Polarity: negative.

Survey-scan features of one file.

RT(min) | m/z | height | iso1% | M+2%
4.92 | 665.139 | 1.4e2 | - | -
4.92 | 239.063 | 9.0e1 | - | -
4.92 | 1041.205 | 8.3e1 | - | -
4.94 | 467.167 | 1.3e2 | 29 | -
4.95 | 484.000 | 3.0e2 | 21 | -
4.95 | 351.163 | 1.1e2 | - | -
4.96 | 577.161 | 1.6e2 | 29 | -
4.98 | 701.121 | 2.1e2 | - | -
4.98 | 422.000 | 1.1e2 | - | -
4.99 | 164.048 | 6.8e2 | - | -
4.99 | 420.996 | 7.6e1 | - | -
5.00 | 736.080 | 7.7e1 | - | -
5.04 | 494.082 | 1.5e3 | 24 | 15
5.07 | 357.140 | 1.8e2 | - | -
5.08 | 427.109 | 1.0e2 | - | -
5.13 | 416.109 | 6.5e2 | - | -
5.13 | 418.114 | 9.6e1 | - | -
5.14 | 469.214 | 1.8e2 | - | -
5.18 | 235.103 | 9.7e1 | - | -
5.19 | 439.164 | 9.7e1 | - | -
5.26 | 577.158 | 7.8e1 | - | -
5.28 | 501.167 | 2.1e2 | 26 | 10
5.28 | 500.165 | 1.3e2 | - | -
5.29 | 416.110 | 1.4e2 | - | -
5.30 | 462.092 | 2.2e3 | - | -
5.30 | 478.091 | 1.0e3 | 22 | 19
5.30 | 463.101 | 5.9e2 | - | -
5.30 | 464.096 | 4.6e2 | - | -
5.30 | 561.017 | 7.6e1 | - | -
5.33 | 419.138 | 1.1e2 | - | -
5.33 | 781.304 | 8.2e1 | - | -
5.34 | 235.103 | 9.1e1 | - | -
5.35 | 821.331 | 1.4e2 | 47 | -
5.35 | 837.328 | 1.1e2 | 46 | -
5.42 | 500.160 | 2.5e2 | 25 | -
5.44 | 591.173 | 2.9e3 | 32 | 8
5.44 | 736.101 | 1.9e2 | 38 | -
5.44 | 223.066 | 7.8e1 | - | -
5.45 | 690.098 | 1.2e2 | - | -
5.58 | 757.242 | 9.5e1 | 41 | -
5.72 | 587.160 | 7.9e1 | - | -
5.72 | 543.179 | 1.3e2 | 32 | -
5.74 | 587.172 | 8.3e1 | - | -
5.75 | 736.098 | 3.9e2 | 40 | 11
5.76 | 591.170 | 3.9e3 | 33 | -
5.76 | 691.102 | 1.8e2 | 35 | 39
5.76 | 367.110 | 1.8e2 | - | -
5.76 | 223.065 | 1.7e2 | - | -
5.78 | 807.313 | 2.0e2 | 49 | -
5.94 | 519.321 | 9.3e1 | - | -
5.99 | 633.259 | 9.3e1 | 38 | -
6.02 | 476.107 | 2.6e3 | 25 | 22
6.02 | 575.031 | 1.2e2 | - | -
6.03 | 492.106 | 1.2e3 | 23 | 20
6.03 | 493.109 | 2.8e2 | - | -
6.03 | 341.107 | 7.6e1 | - | -
6.05 | 353.109 | 1.0e2 | - | -
6.21 | 591.176 | 6.7e2 | 31 | -
6.30 | 519.321 | 1.0e2 | 34 | -
8.97 | 530.090 | 1.6e2 | - | -
10.06 | 675.361 | 7.6e1 | 39 | -
13.42 | 485.288 | 8.5e1 | - | -
13.53 | 485.288 | 1.1e2 | 27 | -
13.77 | 485.289 | 7.4e1 | - | -
14.65 | 837.487 | 7.4e1 | - | -
14.99 | 199.854 | 7.3e1 | - | -
15.10 | 619.256 | 7.3e1 | - | -
15.15 | 144.927 | 8.7e1 | - | -
15.18 | 199.859 | 1.1e2 | - | -
15.22 | 395.264 | 2.5e2 | 31 | -
15.22 | 216.859 | 7.4e1 | - | -
15.31 | 216.856 | 7.7e1 | - | -
15.38 | 117.931 | 1.3e2 | - | -
15.38 | 837.488 | 9.2e1 | - | -
15.54 | 479.378 | 1.5e2 | - | -
15.56 | 116.927 | 4.6e2 | - | -
15.58 | 199.856 | 1.3e2 | - | -
15.67 | 627.449 | 1.4e2 | 55 | -
15.67 | 381.287 | 1.2e2 | 42 | -
15.77 | 1105.859 | 8.1e1 | - | -
15.79 | 451.340 | 7.8e1 | - | -
15.84 | 355.164 | 8.2e1 | 33 | 76
15.85 | 960.612 | 1.0e2 | - | -
15.85 | 465.344 | 7.4e1 | - | -
15.87 | 409.280 | 1.2e2 | 40 | -
15.89 | 199.856 | 1.2e2 | - | -
15.91 | 959.603 | 2.3e2 | - | -
15.93 | 465.347 | 8.0e1 | 43 | -
15.95 | 960.610 | 1.5e2 | 39 | -
15.97 | 453.344 | 1.1e2 | - | -
15.98 | 101.935 | 7.9e1 | - | -
15.99 | 467.320 | 9.9e1 | - | -
16.01 | 100.934 | 3.0e2 | - | -
16.05 | 409.280 | 1.4e2 | 34 | -
16.08 | 465.341 | 7.7e1 | - | -
16.10 | 117.928 | 9.8e1 | - | -
16.21 | 451.339 | 9.6e1 | - | -
16.22 | 481.337 | 1.8e2 | - | -
16.23 | 200.861 | 1.8e2 | - | -
16.24 | 655.513 | 1.6e2 | - | -
